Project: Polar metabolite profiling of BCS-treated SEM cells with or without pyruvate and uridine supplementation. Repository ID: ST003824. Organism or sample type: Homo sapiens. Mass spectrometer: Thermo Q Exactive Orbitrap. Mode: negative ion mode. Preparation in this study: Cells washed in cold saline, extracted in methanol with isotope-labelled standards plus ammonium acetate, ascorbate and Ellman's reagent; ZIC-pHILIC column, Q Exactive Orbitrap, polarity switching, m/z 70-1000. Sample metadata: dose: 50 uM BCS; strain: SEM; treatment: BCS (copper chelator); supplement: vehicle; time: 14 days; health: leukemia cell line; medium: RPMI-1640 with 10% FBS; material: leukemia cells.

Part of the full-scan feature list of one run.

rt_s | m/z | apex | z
212 | 856.884 | 4.4e5 | -
212 | 184.952 | 3.5e5 | -
212 | 138.002 | 2.8e5 | -
212 | 148.023 | 2.7e5 | -
212 | 140.971 | 1.6e5 | -
212 | 157.962 | 1.4e5 | -
212 | 127.003 | 8.8e4 | -
213 | 854.887 | 1.2e6 | -
213 | 220.018 | 4.2e5 | -
213 | 155.962 | 4.2e5 | -
213 | 216.933 | 4.2e5 | -
213 | 179.988 | 4.1e5 | -
213 | 427.170 | 3.2e5 | -
213 | 462.901 | 3.1e5 | -
213 | 76.970 | 2.9e5 | -
213 | 169.008 | 1.8e5 | -
213 | 127.967 | 1.7e5 | -
215 | 94.996 | 3.5e5 | -
215 | 106.736 | 3.4e5 | -
215 | 308.959 | 2.0e5 | -
215 | 96.970 | 1.5e5 | -
216 | 340.953 | 7.4e5 | -
216 | 153.988 | 4.8e5 | -
216 | 844.897 | 4.6e5 | -
216 | 109.987 | 2.7e5 | -
216 | 290.956 | 2.6e5 | -
216 | 149.993 | 2.4e5 | -
216 | 167.958 | 2.2e5 | -
216 | 371.066 | 1.3e5 | -
217 | 426.877 | 8.3e5 | -
217 | 367.971 | 5.8e5 | -
217 | 426.860 | 3.1e5 | -
217 | 139.989 | 1.0e6 | -
217 | 339.961 | 6.2e5 | -
217 | 155.992 | 5.6e5 | -
217 | 139.963 | 4.9e5 | -
217 | 130.022 | 4.3e5 | -
217 | 302.966 | 4.2e5 | -
217 | 106.995 | 3.8e5 | -
217 | 184.969 | 3.7e5 | -
217 | 133.994 | 3.4e5 | -
217 | 269.049 | 1.1e5 | -
219 | 619.961 | 1.2e5 | -
219 | 430.929 | 9.8e5 | 1
219 | 394.986 | 9.4e5 | -
219 | 212.965 | 5.5e5 | -
219 | 141.955 | 3.9e5 | -
219 | 85.029 | 3.8e5 | -
220 | 383.949 | 3.7e5 | -
220 | 136.994 | 1.2e6 | -
220 | 101.024 | 1.0e6 | -
220 | 87.885 | 5.3e5 | -
220 | 168.966 | 4.1e5 | -
220 | 144.959 | 3.6e5 | -
220 | 392.986 | 2.8e5 | -
220 | 293.952 | 2.5e5 | -
220 | 295.963 | 1.6e5 | -
222 | 111.009 | 1.3e6 | -
222 | 185.960 | 1.2e6 | -
222 | 153.006 | 7.0e5 | -
222 | 80.965 | 4.1e5 | -
223 | 277.993 | 5.8e5 | -
223 | 294.960 | 1.1e6 | -
223 | 261.958 | 9.2e5 | -
223 | 99.009 | 8.0e5 | -
223 | 106.996 | 7.0e5 | -
223 | 153.988 | 6.9e5 | -
223 | 156.966 | 6.3e5 | -
223 | 127.971 | 5.9e5 | -
223 | 257.866 | 4.7e5 | -
223 | 209.002 | 3.6e5 | -
224 | 394.747 | 5.5e5 | -
224 | 384.943 | 3.9e5 | -
225 | 293.967 | 1.3e6 | -
225 | 230.946 | 1.0e6 | -
225 | 136.004 | 8.4e5 | -
225 | 82.996 | 5.0e5 | -
226 | 187.960 | 5.8e5 | -
226 | 138.002 | 4.8e5 | -
228 | 167.988 | 6.7e5 | -
228 | 155.962 | 5.3e5 | -
229 | 395.185 | 6.0e5 | -
229 | 106.996 | 1.1e6 | -
231 | 824.910 | 1.2e6 | -
231 | 87.996 | 9.0e5 | -
231 | 139.023 | 6.7e5 | -
231 | 108.003 | 4.2e5 | -
232 | 155.988 | 4.9e5 | -
232 | 235.977 | 3.6e5 | -
234 | 268.046 | 1.1e6 | -
234 | 154.994 | 6.5e5 | -
237 | 128.964 | 8.7e5 | -
237 | 416.946 | 6.2e5 | -
238 | 618.957 | 7.5e5 | -
239 | 241.974 | 9.5e5 | -
239 | 156.966 | 7.2e5 | -
239 | 88.106 | 5.9e5 | -
241 | 189.992 | 1.3e6 | -
241 | 230.946 | 1.2e6 | -
241 | 246.985 | 7.2e5 | -
242 | 258.099 | 1.2e6 | -
242 | 594.978 | 5.5e5 | -
244 | 155.988 | 1.2e6 | -
244 | 114.968 | 1.2e6 | -
244 | 260.969 | 1.2e6 | -
244 | 164.017 | 1.1e6 | -
244 | 150.002 | 1.1e6 | -
244 | 353.974 | 5.4e5 | -
245 | 202.987 | 1.2e6 | -
245 | 88.106 | 8.9e5 | -
245 | 139.029 | 6.8e5 | -
245 | 263.972 | 6.0e5 | -
245 | 258.033 | 5.7e5 | -
247 | 108.003 | 1.1e6 | -
247 | 138.002 | 1.0e6 | -
248 | 177.001 | 7.8e5 | -
250 | 258.998 | 1.2e6 | -
250 | 246.985 | 8.9e5 | -
251 | 212.017 | 1.3e6 | -
251 | 176.983 | 1.1e6 | -
251 | 188.984 | 9.9e5 | -
251 | 198.986 | 7.5e5 | -
253 | 189.992 | 1.3e6 | -
253 | 82.996 | 1.1e6 | -
253 | 278.983 | 9.6e5 | -
253 | 88.107 | 8.5e5 | -
254 | 197.977 | 1.4e6 | -
254 | 229.016 | 1.2e6 | -
256 | 175.485 | 1.2e6 | -
256 | 824.911 | 1.2e6 | -
256 | 241.974 | 1.2e6 | -
256 | 812.922 | 1.1e6 | -
256 | 184.023 | 1.1e6 | -
256 | 175.975 | 9.6e5 | -
256 | 233.976 | 9.4e5 | -
257 | 259.963 | 1.3e6 | -
259 | 202.987 | 1.3e6 | -
259 | 188.984 | 1.3e6 | -
259 | 170.991 | 9.3e5 | -
260 | 305.978 | 1.1e6 | -
260 | 88.106 | 1.1e6 | -
260 | 207.982 | 1.1e6 | -
260 | 189.979 | 1.1e6 | -
260 | 335.015 | 8.5e5 | -
260 | 618.957 | 6.3e5 | -
261 | 307.022 | 1.3e6 | -
261 | 395.914 | 1.3e6 | -
261 | 258.100 | 1.0e6 | -
263 | 228.008 | 1.1e6 | -
264 | 138.942 | 9.8e5 | -
266 | 129.019 | 1.2e6 | -
266 | 155.976 | 1.0e6 | -
266 | 291.956 | 9.0e5 | -
267 | 257.864 | 1.3e6 | -
267 | 173.006 | 8.6e5 | -
269 | 229.016 | 1.3e6 | -
269 | 184.023 | 1.2e6 | -
269 | 188.984 | 1.1e6 | -
269 | 286.971 | 1.0e6 | -
270 | 88.107 | 1.3e6 | -
270 | 233.976 | 1.3e6 | -
270 | 140.990 | 1.1e6 | -
272 | 167.988 | 9.6e5 | -
273 | 108.003 | 1.1e6 | -
274 | 259.948 | 6.2e5 | -
278 | 255.233 | 1.3e6 | -
278 | 151.993 | 1.3e6 | -
278 | 123.009 | 1.3e6 | -
279 | 175.975 | 8.3e5 | -
282 | 350.953 | 7.0e5 | -
283 | 228.008 | 1.1e6 | -
283 | 307.128 | 8.2e5 | -
283 | 275.013 | 7.9e5 | -
285 | 263.972 | 8.5e5 | -
286 | 305.978 | 1.3e6 | -
290 | 273.961 | 6.9e5 | -
293 | 260.013 | 7.8e5 | -
295 | 335.016 | 8.9e5 | -
295 | 108.003 | 1.2e6 | -
295 | 176.984 | 9.4e5 | -
295 | 76.748 | 7.6e5 | -
298 | 261.220 | 7.5e5 | -
300 | 168.045 | 1.4e6 | -
300 | 307.128 | 8.5e5 | -
303 | 247.977 | 1.2e6 | -
304 | 350.953 | 7.2e5 | -
304 | 335.016 | 1.3e6 | -
304 | 275.012 | 9.4e5 | -
311 | 286.970 | 7.7e5 | -
312 | 260.013 | 9.5e5 | -
313 | 141.985 | 1.2e6 | -
314 | 307.128 | 8.4e5 | -
320 | 108.003 | 1.3e6 | -
320 | 275.013 | 8.4e5 | -
320 | 139.029 | 7.8e5 | -
322 | 112.987 | 1.3e6 | -
322 | 246.985 | 1.3e6 | -
326 | 167.988 | 1.4e6 | -
326 | 263.974 | 8.0e5 | -
329 | 257.864 | 1.2e6 | -
